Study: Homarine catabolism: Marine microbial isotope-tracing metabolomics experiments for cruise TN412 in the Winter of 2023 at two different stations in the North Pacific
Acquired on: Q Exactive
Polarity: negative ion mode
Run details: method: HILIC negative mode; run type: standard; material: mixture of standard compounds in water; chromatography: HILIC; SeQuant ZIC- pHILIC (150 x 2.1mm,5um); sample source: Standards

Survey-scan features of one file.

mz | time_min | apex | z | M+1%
129.055 | 2.54 | 4.8e4 | - | -
105.045 | 2.55 | 1.4e5 | - | -
109.941 | 2.55 | 3.5e4 | - | -
90.970 | 2.57 | 6.8e4 | - | -
61.007 | 2.58 | 3.3e4 | - | -
168.049 | 2.60 | 1.1e5 | - | -
117.018 | 2.61 | 3.3e4 | - | -
221.155 | 2.63 | 4.6e4 | - | -
80.011 | 2.63 | 3.5e4 | - | -
222.970 | 2.63 | 3.2e4 | - | -
206.046 | 2.64 | 7.1e4 | - | -
87.008 | 2.64 | 3.8e4 | - | -
152.997 | 2.66 | 5.4e4 | - | -
188.939 | 2.67 | 3.3e4 | - | -
325.185 | 2.67 | 3.0e4 | - | -
74.993 | 2.73 | 1.7e5 | - | -
132.056 | 2.75 | 1.2e5 | - | -
120.056 | 2.75 | 8.0e4 | - | -
238.128 | 2.78 | 4.1e4 | - | -
129.055 | 2.78 | 3.7e4 | - | -
61.004 | 2.80 | 5.8e4 | - | -
226.977 | 2.80 | 3.6e4 | - | -
377.143 | 2.81 | 4.4e4 | - | -
96.976 | 2.81 | 3.7e4 | - | -
206.163 | 2.81 | 3.0e4 | - | -
239.113 | 2.83 | 3.0e4 | - | -
75.993 | 2.83 | 3.0e4 | - | -
165.040 | 2.83 | 2.6e4 | - | -
311.169 | 2.86 | 5.0e4 | - | -
283.629 | 2.86 | 4.1e4 | - | -
146.965 | 2.87 | 1.5e5 | - | -
79.956 | 2.89 | 4.2e4 | - | -
116.933 | 2.89 | 4.0e4 | - | -
337.906 | 2.90 | 1.5e5 | - | -
339.904 | 2.90 | 7.1e4 | - | -
107.049 | 2.96 | 2.0e4 | - | -
114.935 | 2.99 | 7.9e4 | - | -
74.990 | 3.04 | 3.7e4 | - | -
61.036 | 3.06 | 7.1e4 | - | -
272.019 | 3.09 | 3.0e4 | - | -
239.140 | 3.10 | 9.7e4 | - | -
293.176 | 3.10 | 5.0e4 | - | -
135.035 | 3.10 | 3.7e4 | - | -
115.003 | 3.10 | 3.7e4 | - | -
268.071 | 3.12 | 4.0e4 | - | -
215.009 | 3.15 | 4.2e4 | - | -
117.018 | 3.15 | 3.9e4 | - | -
473.283 | 3.16 | 4.9e4 | - | -
221.154 | 3.16 | 3.8e4 | - | -
87.008 | 3.18 | 4.1e4 | - | -
106.040 | 3.19 | 1.6e5 | - | -
80.916 | 3.21 | 3.9e4 | - | -
184.007 | 3.23 | 3.5e4 | - | -
169.014 | 3.24 | 1.3e5 | - | -
226.973 | 3.26 | 3.3e4 | - | -
61.005 | 3.30 | 5.7e4 | - | -
209.949 | 3.30 | 4.8e4 | - | -
238.127 | 3.32 | 3.6e4 | - | -
153.981 | 3.35 | 1.0e5 | - | -
311.169 | 3.36 | 4.3e4 | - | -
163.004 | 3.38 | 5.8e4 | - | -
487.158 | 3.38 | 4.8e4 | - | -
312.056 | 3.38 | 3.7e4 | - | -
269.014 | 3.39 | 1.5e5 | - | -
212.132 | 3.39 | 5.2e4 | - | -
199.170 | 3.39 | 5.1e4 | - | -
215.009 | 3.39 | 3.5e4 | - | -
61.003 | 3.41 | 9.4e4 | - | -
207.990 | 3.41 | 7.0e4 | - | -
123.969 | 3.41 | 3.6e4 | - | -
141.001 | 3.42 | 1.1e5 | - | -
61.027 | 3.42 | 7.6e4 | - | -
124.011 | 3.44 | 1.2e5 | - | -
334.101 | 3.44 | 1.1e5 | - | -
109.941 | 3.44 | 2.9e4 | - | -
125.015 | 3.45 | 7.8e4 | - | -
74.990 | 3.45 | 4.3e4 | - | -
181.002 | 3.45 | 4.1e4 | - | -
145.123 | 3.50 | 3.8e4 | - | -
61.017 | 3.53 | 7.3e4 | - | -
71.013 | 3.53 | 4.2e4 | - | -
61.027 | 3.54 | 8.1e4 | - | -
85.028 | 3.57 | 1.6e5 | - | -
74.024 | 3.57 | 1.5e5 | - | -
105.045 | 3.57 | 1.4e5 | - | -
121.051 | 3.57 | 1.3e5 | - | -
86.024 | 3.57 | 1.2e5 | - | -
163.062 | 3.57 | 8.5e4 | - | -
134.035 | 3.57 | 7.5e4 | - | -
118.040 | 3.57 | 7.0e4 | - | -
184.007 | 3.59 | 3.9e4 | - | -
132.031 | 3.59 | 3.7e4 | - | -
249.970 | 3.61 | 1.5e5 | - | -
149.059 | 3.61 | 1.2e5 | - | -
61.037 | 3.62 | 4.3e4 | - | -
283.630 | 3.67 | 4.8e4 | - | -
83.024 | 3.68 | 1.5e5 | - | -
141.001 | 3.70 | 8.9e4 | - | -
249.046 | 3.71 | 2.4e4 | - | -
239.113 | 3.73 | 2.9e4 | - | -
107.049 | 3.74 | 4.1e4 | - | -
151.039 | 3.76 | 3.8e4 | - | -
61.027 | 3.77 | 7.0e4 | - | -
325.185 | 3.77 | 3.5e4 | - | -
140.965 | 3.82 | 4.2e4 | - | -
227.202 | 3.82 | 3.4e4 | - | -
116.933 | 3.84 | 4.1e4 | - | -
109.040 | 3.87 | 1.1e5 | - | -
107.035 | 3.87 | 7.0e4 | - | -
91.029 | 3.87 | 6.3e4 | - | -
122.967 | 3.87 | 5.1e4 | - | -
206.163 | 3.87 | 3.4e4 | - | -
123.930 | 3.87 | 3.2e4 | - | -
146.965 | 3.90 | 1.0e5 | - | -
146.024 | 3.90 | 4.8e4 | - | -
239.113 | 3.90 | 3.5e4 | - | -
68.013 | 3.91 | 3.1e4 | - | -
221.154 | 3.93 | 4.1e4 | - | -
117.018 | 3.93 | 3.6e4 | - | -
100.039 | 3.93 | 2.7e4 | - | -
239.107 | 3.93 | 2.3e4 | - | -
87.008 | 3.94 | 3.3e4 | - | -
211.278 | 3.96 | 3.8e4 | - | -
141.000 | 3.97 | 1.1e5 | - | -
145.122 | 3.97 | 3.1e4 | - | -
100.076 | 3.99 | 4.3e4 | - | -
273.077 | 3.99 | 3.3e4 | - | -
114.935 | 4.01 | 6.6e4 | - | -
71.013 | 4.01 | 4.3e4 | - | -
61.017 | 4.04 | 1.7e5 | - | -
235.121 | 4.04 | 9.5e4 | - | -
184.007 | 4.04 | 4.3e4 | - | -
156.030 | 4.04 | 4.1e4 | - | -
226.966 | 4.04 | 3.3e4 | - | -
129.055 | 4.05 | 3.0e4 | - | -
136.990 | 4.10 | 9.8e4 | - | -
214.080 | 4.11 | 1.6e5 | - | -
311.169 | 4.11 | 3.2e4 | - | -
222.970 | 4.11 | 3.2e4 | - | -
82.960 | 4.13 | 3.3e4 | - | -
112.016 | 4.13 | 3.2e4 | - | -
112.984 | 4.16 | 4.3e4 | - | -
251.032 | 4.16 | 2.9e4 | - | -
114.935 | 4.17 | 6.3e4 | - | -
377.143 | 4.17 | 4.0e4 | - | -
249.046 | 4.17 | 3.1e4 | - | -
115.003 | 4.17 | 2.9e4 | - | -
93.017 | 4.19 | 3.4e4 | - | -
88.039 | 4.19 | 3.2e4 | - | -
146.965 | 4.21 | 1.1e5 | - | -
61.027 | 4.21 | 6.9e4 | - | -
325.185 | 4.21 | 4.8e4 | - | -
239.113 | 4.21 | 3.5e4 | - | -
133.032 | 4.22 | 3.9e4 | - | -
211.278 | 4.22 | 3.7e4 | - | -
212.876 | 4.22 | 3.7e4 | - | -
184.007 | 4.22 | 3.4e4 | - | -
152.034 | 4.22 | 2.1e4 | - | -
74.990 | 4.24 | 4.5e4 | - | -
146.024 | 4.25 | 5.1e4 | - | -
273.077 | 4.25 | 2.7e4 | - | -
171.138 | 4.28 | 6.0e4 | - | -
188.056 | 4.28 | 2.9e4 | - | -
61.027 | 4.31 | 7.2e4 | - | -
206.163 | 4.31 | 3.3e4 | - | -
90.970 | 4.31 | 3.2e4 | - | -
143.071 | 4.31 | 2.4e4 | - | -
91.029 | 4.33 | 1.2e5 | - | -
71.013 | 4.33 | 3.8e4 | - | -
80.916 | 4.34 | 3.8e4 | - | -
221.154 | 4.36 | 4.5e4 | - | -
180.958 | 4.37 | 2.6e4 | - | -
172.957 | 4.47 | 4.1e4 | - | -
273.077 | 4.47 | 3.7e4 | - | -
272.019 | 4.50 | 3.2e4 | - | -
114.935 | 4.51 | 8.5e4 | - | -
90.970 | 4.51 | 3.1e4 | - | -
61.027 | 4.53 | 6.3e4 | - | -
226.963 | 4.53 | 3.4e4 | - | -
110.975 | 4.56 | 5.3e4 | - | -
140.965 | 4.56 | 4.2e4 | - | -
311.169 | 4.56 | 4.2e4 | - | -
133.032 | 4.56 | 3.1e4 | - | -
215.009 | 4.57 | 4.0e4 | - | -
129.055 | 4.57 | 2.9e4 | - | -
116.933 | 4.57 | 2.8e4 | - | -
206.046 | 4.59 | 7.0e4 | - | -
201.088 | 4.59 | 4.3e4 | - | -
514.286 | 4.59 | 3.7e4 | - | -
151.039 | 4.65 | 4.5e4 | - | -
239.113 | 4.65 | 2.8e4 | - | -
188.939 | 4.67 | 2.5e4 | - | -
214.080 | 4.70 | 1.5e5 | - | -
82.953 | 4.70 | 1.3e5 | - | -
84.950 | 4.70 | 5.0e4 | - | -
239.107 | 4.71 | 2.4e4 | - | -
122.966 | 4.73 | 2.9e4 | - | -
145.123 | 4.74 | 3.2e4 | - | -
109.040 | 4.76 | 1.6e5 | - | -
91.029 | 4.76 | 1.3e5 | - | -
